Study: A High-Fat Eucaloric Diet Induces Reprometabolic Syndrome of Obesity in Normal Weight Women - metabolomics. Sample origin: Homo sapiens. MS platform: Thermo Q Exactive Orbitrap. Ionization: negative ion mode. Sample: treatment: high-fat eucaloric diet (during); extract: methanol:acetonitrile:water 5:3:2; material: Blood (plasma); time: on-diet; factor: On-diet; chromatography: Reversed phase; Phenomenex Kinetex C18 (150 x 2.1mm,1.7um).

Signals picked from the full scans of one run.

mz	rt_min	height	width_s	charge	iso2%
123.042	0.51	1.0e7	2	-	-
166.007	0.51	8.8e6	3	-	-
261.073	0.51	5.2e6	3	1	2
173.499	0.51	3.8e6	3	2	-
145.539	0.51	3.5e6	2	-	-
621.121	0.51	3.1e6	2	1	5
659.068	0.51	2.9e6	3	1	-
353.011	0.51	2.6e6	2	1	4
289.068	0.51	2.4e6	4	1	67
319.008	0.51	2.3e6	2	1	37
233.078	0.51	2.1e6	4	1	-
165.009	0.51	2.0e6	3	2	-
333.023	0.51	1.9e6	3	1	-
329.532	0.51	1.9e6	2	-	-
201.087	0.51	1.8e6	3	1	-
164.509	0.51	1.8e6	3	-	-
143.081	0.51	1.8e6	2	1	-
284.033	0.51	1.7e6	3	1	-
351.998	0.51	1.7e6	4	-	-
426.997	0.51	1.6e6	2	-	-
114.055	0.51	1.5e6	2	-	-
158.105	0.51	1.3e6	2	-	-
352.997	0.51	1.2e6	4	-	-
639.094	0.51	1.2e6	4	-	-
98.954	0.51	1.1e6	2	-	-
123.543	0.51	1.0e6	2	-	-
187.072	0.51	9.5e5	2	-	-
583.174	0.51	8.7e5	2	1	-
176.001	0.51	8.6e5	2	-	-
103.013	0.51	8.5e5	15	-	-
166.509	0.51	7.8e5	3	-	-
168.005	0.51	7.3e5	2	2	-
72.771	0.51	7.1e5	2	-	-
272.065	0.51	6.7e5	2	-	-
86.023	0.51	6.4e5	3	-	-
202.095	0.51	6.4e5	2	-	-
116.034	0.51	6.3e5	2	-	-
353.996	0.51	6.1e5	4	-	-
273.073	0.51	5.9e5	2	-	-
158.045	0.51	5.5e5	2	-	-
245.078	0.51	5.0e5	3	-	-
101.047	0.51	5.0e5	1	-	-
375.036	0.51	4.5e5	3	-	-
88.039	0.51	4.4e5	5	-	-
351.013	0.51	4.1e5	5	-	-
389.051	0.52	8.8e6	2	1	4
157.021	0.52	2.5e6	3	2	-
112.936	0.52	9.7e5	2	-	-
157.097	0.52	5.6e5	3	-	-
173.008	0.52	5.3e5	2	-	-
313.053	0.52	2.0e7	3	1	13
636.086	0.52	1.6e6	3	1	-
290.100	0.52	5.6e5	3	-	-
672.063	0.53	7.5e5	3	-	-
643.090	0.53	7.2e5	3	1	19
96.968	0.54	1.6e7	2	-	-
191.019	0.54	1.0e7	4	1	1
215.067	0.54	6.6e6	4	1	1
70.944	0.54	6.9e5	1	-	-
247.093	0.54	5.5e5	3	-	-
117.018	0.54	4.4e5	3	-	-
111.007	0.54	4.4e5	4	-	-
427.008	0.54	2.0e6	2	1	-
144.869	0.54	1.5e6	3	-	-
146.866	0.54	1.4e6	3	-	-
411.031	0.54	5.7e5	2	1	-
674.033	0.54	5.3e5	4	1	-
148.863	0.54	4.9e5	3	-	-
444.981	0.55	6.1e5	2	-	-
206.869	0.56	4.7e5	2	-	-
342.987	0.56	4.2e5	4	-	-
343.995	0.56	1.6e8	4	1	2
96.968	0.56	2.0e7	2	-	-
379.972	0.56	1.1e7	3	1	32
342.000	0.56	1.0e7	4	1	-
132.029	0.56	7.4e6	3	1	-
132.945	0.56	5.8e6	2	-	-
146.045	0.56	2.0e6	3	1	-
134.942	0.56	2.0e6	2	-	-
80.973	0.56	1.9e6	3	-	-
78.958	0.56	1.6e6	3	-	-
359.990	0.56	1.3e6	3	1	-
103.013	0.56	1.1e6	7	-	-
89.968	0.56	9.5e5	2	-	-
89.023	0.56	9.2e5	2	-	-
82.970	0.56	8.7e5	3	-	-
130.956	0.56	8.7e5	4	-	-
377.976	0.56	7.5e5	3	-	-
477.949	0.56	7.4e5	3	1	31
300.005	0.56	4.8e5	3	-	-
78.917	0.56	4.8e5	3	-	-
85.999	0.56	4.7e5	3	-	-
195.975	0.57	2.1e6	2	-	-
140.975	0.57	2.0e6	3	-	-
142.972	0.57	2.0e6	2	-	-
70.945	0.57	1.8e6	2	-	-
193.978	0.57	1.7e6	3	-	-
203.067	0.57	1.5e6	5	1	-
87.971	0.57	1.4e6	3	-	-
72.942	0.57	1.2e6	3	-	-
197.973	0.57	1.1e6	3	-	-
160.841	0.57	8.8e5	3	-	-
162.838	0.57	8.1e5	2	-	-
301.983	0.57	7.3e5	3	-	-
248.979	0.57	6.9e5	3	-	-
144.969	0.57	6.6e5	3	-	-
377.956	0.57	5.6e5	2	1	26
80.915	0.57	4.7e5	3	-	-
199.969	0.57	4.6e5	3	-	-
246.982	0.57	4.3e5	3	-	-
355.985	0.57	4.2e5	2	-	-
123.948	0.57	4.1e5	2	-	-
250.976	0.57	4.1e5	3	-	-
128.034	0.57	1.8e6	3	1	-
197.807	0.57	1.2e6	3	-	-
195.810	0.57	9.4e5	3	-	-
199.804	0.57	5.9e5	3	-	-
303.980	0.57	5.1e5	3	-	-
354.986	0.57	4.1e5	2	-	-
288.998	0.58	7.7e5	3	-	-
89.023	0.58	6.5e6	1	-	-
183.015	0.58	2.8e6	2	1	-
172.842	0.58	8.0e5	2	-	-
174.839	0.58	7.6e5	2	-	-
128.891	0.58	6.5e5	3	1	104
164.839	0.58	4.8e5	2	-	-
154.927	0.58	4.7e5	3	-	-
87.007	0.59	4.6e6	2	1	-
153.868	0.59	4.4e6	3	-	-
155.865	0.59	2.8e6	3	-	-
92.927	0.59	1.4e6	3	-	-
202.997	0.59	1.3e6	1	-	-
94.924	0.59	9.3e5	3	-	-
437.931	0.59	6.1e5	2	-	-
162.842	0.59	5.3e5	3	-	-
154.868	0.59	5.2e5	3	-	-
289.995	0.59	4.8e5	3	-	-
185.056	0.59	4.7e5	6	-	-
157.862	0.59	4.2e5	3	-	-
167.020	0.59	6.1e7	2	1	1
134.893	0.59	1.5e7	2	-	-
136.890	0.59	4.6e6	2	-	-
335.050	0.59	2.9e6	1	-	-
135.894	0.59	1.7e6	2	1	29
243.968	0.59	1.7e6	1	-	-
171.946	0.59	1.6e6	2	-	-
98.023	0.59	1.2e6	2	-	-
75.007	0.59	1.1e6	2	-	-
168.018	0.59	8.5e5	2	-	-
113.034	0.59	7.8e5	4	-	-
72.992	0.59	7.6e5	3	-	-
132.899	0.59	7.5e5	2	-	-
266.946	0.59	7.0e5	1	-	-
137.872	0.59	6.3e5	1	-	-
91.002	0.59	6.3e5	3	-	-
296.038	0.59	6.3e5	2	-	-
224.979	0.59	6.2e5	1	-	-
106.040	0.59	5.4e5	6	-	-
548.000	0.59	5.1e5	1	-	-
401.954	0.59	4.9e5	2	-	-
136.050	0.59	4.3e5	5	-	-
166.012	0.59	4.3e5	1	-	-
157.061	0.59	4.0e5	3	-	-
89.023	0.60	4.6e7	2	1	1
103.039	0.60	3.9e6	3	1	-
197.031	0.60	3.5e6	1	1	-
83.024	0.60	3.3e6	3	1	-
68.013	0.60	9.3e5	2	-	-
175.072	0.60	8.7e5	2	-	-
109.039	0.60	6.8e5	2	-	-
92.024	0.60	5.0e5	5	-	-
150.888	0.60	4.9e5	1	-	-
115.039	0.61	5.2e6	1	1	-
117.054	0.61	2.7e6	1	1	-
171.077	0.61	6.9e5	1	-	-
117.927	0.61	4.7e5	6	-	-
239.016	0.62	1.2e6	2	1	9
121.028	0.63	5.2e5	2	1	-
145.061	0.64	2.5e7	1	1	1
124.006	0.64	6.2e6	2	1	5
131.045	0.64	2.1e6	2	1	-
71.012	0.64	1.5e6	1	1	2
432.059	0.64	4.3e5	2	1	-
89.023	0.64	1.7e7	1	-	-
215.032	0.64	1.4e7	2	1	33
325.125	0.64	8.7e6	2	1	2
118.050	0.64	2.8e6	2	1	-
88.039	0.64	2.7e6	2	1	-
104.034	0.64	1.8e6	2	1	-
127.050	0.64	1.4e6	2	1	9
74.023	0.64	1.2e6	2	-	-
284.099	0.64	1.1e6	2	1	-
268.104	0.64	1.0e6	2	1	-
311.110	0.64	5.2e5	2	1	-
304.071	0.64	4.9e5	1	-	-
269.088	0.64	4.8e5	2	1	-
130.050	0.64	4.5e5	2	-	-
254.088	0.64	4.1e5	2	-	-
179.055	0.65	3.6e7	2	1	1
129.054	0.65	1.6e7	2	1	1
225.061	0.65	1.1e7	2	1	3
119.034	0.65	5.8e6	2	1	-
113.023	0.65	5.4e6	2	1	-
161.045	0.65	5.2e6	2	1	1
101.023	0.65	4.9e6	1	1	-
143.034	0.65	3.6e6	2	1	-
359.120	0.65	3.4e6	2	1	3
239.077	0.65	2.7e6	2	1	2
174.088	0.65	1.8e6	2	1	-
87.007	0.65	1.5e6	2	1	-
131.034	0.65	1.4e6	2	1	-
277.033	0.65	1.1e6	3	1	-
177.040	0.65	1.1e6	2	1	23
298.114	0.65	1.1e6	2	1	-
149.044	0.65	9.4e5	2	1	-
131.081	0.65	7.8e5	2	1	-
278.981	0.65	7.0e5	3	1	-
309.119	0.65	6.3e5	1	-	-
354.152	0.65	5.3e5	2	1	-
85.028	0.65	5.1e5	2	-	-
223.046	0.65	5.0e5	2	-	-
178.050	0.65	6.7e5	1	-	-
466.053	0.65	4.9e5	3	1	-
310.126	0.66	6.5e5	2	-	-
130.061	0.66	5.0e5	2	-	-
188.986	0.66	5.1e5	2	1	-
294.120	0.66	4.3e5	1	-	-
114.055	0.67	3.8e6	1	1	-
163.060	0.67	1.7e6	2	1	-
209.066	0.67	1.5e6	2	1	-
223.082	0.67	1.1e6	2	1	-
206.103	0.67	4.4e5	2	1	-
172.991	0.68	2.1e6	1	-	-
296.135	0.68	1.0e6	1	-	-
146.081	0.68	4.7e5	2	-	-
116.070	0.68	1.8e7	1	1	-
116.927	0.68	4.7e6	10	-	-
112.050	0.68	3.7e6	1	-	-
187.006	0.68	2.2e6	1	-	-
212.002	0.68	1.9e6	1	-	-
148.043	0.68	1.2e6	1	-	-
263.104	0.68	1.2e6	1	-	-
181.069	0.68	5.4e5	2	-	-
130.086	0.69	5.0e6	4	1	-
285.990	0.69	2.9e6	9	-	-
286.998	0.69	2.0e6	9	1	-
94.979	0.70	2.1e6	4	-	-
154.061	0.74	1.7e6	10	1	-
140.985	0.74	6.1e5	6	-	-
172.957	0.77	1.3e6	4	-	-
194.905	0.78	2.0e6	14	-	-
94.979	0.78	3.4e6	7	-	-
116.927	0.82	7.5e6	15	1	3
134.893	0.82	2.0e6	11	-	-
140.985	0.82	9.3e5	10	-	-
117.927	0.82	8.7e5	19	1	-
83.024	0.83	1.9e6	9	-	-
94.979	0.92	2.4e6	2	-	-
172.957	0.92	1.7e6	12	-	-
83.024	0.94	1.9e6	9	-	-
140.985	0.94	9.3e5	3	-	-
94.979	0.98	1.9e6	2	-	-
140.985	0.99	8.7e5	3	-	-
134.893	1.02	1.2e6	22	-	-
94.979	1.11	3.5e6	6	-	-
94.979	1.15	2.8e6	2	-	-
116.927	1.16	7.0e6	29	1	3
83.024	1.16	2.3e6	40	-	-
172.957	1.16	1.8e6	24	-	-
164.071	1.16	1.3e6	13	1	-
140.985	1.16	1.0e6	25	1	-
117.927	1.16	8.3e5	29	-	-
94.979	1.25	2.6e6	4	-	-
187.006	1.27	2.3e6	17	-	-
94.979	1.36	3.3e6	6	-	-
134.972	1.37	5.1e5	6	-	-
84.989	1.39	4.9e5	3	-	-
162.967	1.40	9.6e5	5	1	4
218.950	1.42	8.0e5	3	1	2
286.938	1.42	5.2e5	4	1	-
84.989	1.42	8.8e5	5	-	-
152.977	1.42	8.1e5	5	1	-
112.984	1.43	1.1e7	2	-	-
288.953	1.43	8.1e5	4	1	4
220.965	1.43	5.8e5	4	1	-
354.925	1.43	5.7e5	3	1	2
356.941	1.43	4.1e5	4	1	3
248.960	1.47	2.1e6	8	1	2
316.948	1.47	1.2e6	7	1	-
384.936	1.47	4.8e5	6	1	-
112.984	1.49	1.6e7	5	-	-
180.972	1.49	1.6e6	15	1	-
330.964	1.49	1.4e6	11	1	2
398.951	1.49	6.8e5	7	1	-
99.005	1.49	4.2e5	11	-	-
494.970	1.51	5.4e5	9	-	-
480.954	1.51	4.5e5	9	1	-
412.967	1.51	7.5e5	10	1	-
426.982	1.53	9.2e5	8	-	-
440.998	1.54	7.5e5	8	1	-
305.023	1.56	1.2e6	7	1	-
455.014	1.56	4.9e5	7	1	-
523.001	1.56	4.0e5	7	-	-
276.992	1.57	2.9e6	9	1	-
291.008	1.57	2.4e6	8	1	2
358.995	1.57	1.8e6	8	1	2
344.979	1.57	1.7e6	10	-	-
223.020	1.57	1.7e6	8	1	1
373.011	1.57	1.2e6	7	1	2
508.986	1.57	5.8e5	8	1	-
387.027	1.57	5.7e5	6	1	-
141.016	1.58	1.8e7	9	1	1
112.984	1.58	1.4e7	5	-	-
127.000	1.59	1.9e7	11	1	1
262.976	1.59	2.3e6	11	-	-
209.004	1.59	2.0e6	9	1	-
374.969	1.59	6.5e5	6	1	8
388.985	1.59	4.7e5	5	1	7
442.957	1.59	4.6e5	6	1	10
456.972	1.59	4.3e5	5	-	-
194.988	1.60	1.8e6	11	1	-
360.954	1.60	7.0e5	5	1	-
292.966	1.60	6.7e5	6	-	-
306.982	1.60	6.2e5	5	1	7
278.950	1.63	6.8e5	5	-	-
346.938	1.63	5.5e5	6	1	11
142.974	1.65	1.8e6	4	1	8
156.990	1.65	1.2e6	6	1	6
264.935	1.65	1.0e6	3	1	6
332.922	1.65	5.0e5	5	1	20
348.896	1.65	4.6e5	3	1	18
128.958	1.66	4.2e6	4	1	7
196.946	1.66	6.1e5	3	1	8
280.909	1.66	5.6e5	3	1	13
94.979	1.70	1.4e6	2	-	-
140.985	1.70	8.0e5	4	-	-
178.941	1.70	4.1e5	5	-	-
83.024	1.71	2.8e6	2	-	-
239.092	1.71	4.9e5	2	1	-
98.023	1.72	5.1e5	10	-	-
113.034	1.72	5.1e5	14	1	-
83.024	1.73	3.1e6	2	-	-
94.979	1.74	2.5e6	3	-	-
224.062	1.74	2.4e6	1	2	-
238.077	1.74	1.0e6	1	2	-
103.014	1.74	9.8e5	19	-	-
173.104	1.74	6.9e5	7	-	-
115.050	1.74	4.9e5	11	-	-
239.085	1.74	1.6e6	1	2	-
68.013	1.74	8.1e5	9	1	-
221.082	1.74	6.5e5	1	-	-
203.082	1.75	8.9e6	2	1	-
271.070	1.75	7.4e5	2	1	-
157.086	1.75	5.5e5	2	-	-
173.117	1.75	4.5e5	2	-	-
263.628	1.76	5.8e5	1	2	-
193.099	1.76	5.7e5	1	-	-
172.957	1.77	1.4e6	9	-	-
254.623	1.77	6.0e5	2	2	-
122.035	1.77	5.1e5	7	1	-
383.154	1.77	4.1e5	1	-	-
83.024	1.77	4.1e6	28	-	-
140.985	1.77	1.3e6	9	-	-
162.967	1.77	1.2e6	10	-	-
84.989	1.77	6.9e5	11	-	-
136.050	1.77	5.4e5	7	1	-
86.023	1.77	5.0e5	10	-	-
134.972	1.77	4.7e5	8	-	-
129.091	1.77	4.3e5	6	-	-
94.979	1.78	3.1e6	5	-	-
187.133	1.78	5.1e5	3	1	-
185.118	1.78	4.8e5	3	1	-
255.631	1.78	5.7e5	3	2	-
367.159	1.79	5.7e6	1	1	4
242.176	1.79	1.3e6	2	1	-
369.175	1.80	2.5e6	2	1	4
397.206	1.80	6.8e5	2	1	-
399.221	1.81	1.2e6	2	1	5
507.224	1.81	4.3e5	3	1	-
449.150	1.81	7.5e5	2	1	-
155.001	1.83	8.4e5	26	-	-
175.079	1.83	4.6e5	5	-	-
194.905	1.84	1.4e6	11	-	-
91.002	1.84	6.5e5	20	-	-
106.040	1.85	5.4e6	7	-	-
145.051	1.85	4.5e5	7	-	-
363.061	1.85	1.8e6	4	1	10
299.045	1.86	9.8e6	4	-	-
242.176	1.86	2.4e6	4	-	-
345.050	1.86	1.6e6	7	-	-
301.041	1.86	8.8e5	5	1	-
367.032	1.86	7.8e5	5	1	-
285.083	1.87	9.3e7	4	1	7
239.078	1.87	9.2e7	4	1	7
299.099	1.87	3.1e7	4	1	7
240.077	1.87	6.7e6	4	1	5
112.984	1.87	5.0e6	14	-	-
275.055	1.87	4.3e6	4	1	35
127.000	1.87	2.5e6	17	1	-
221.067	1.87	2.3e6	3	1	9
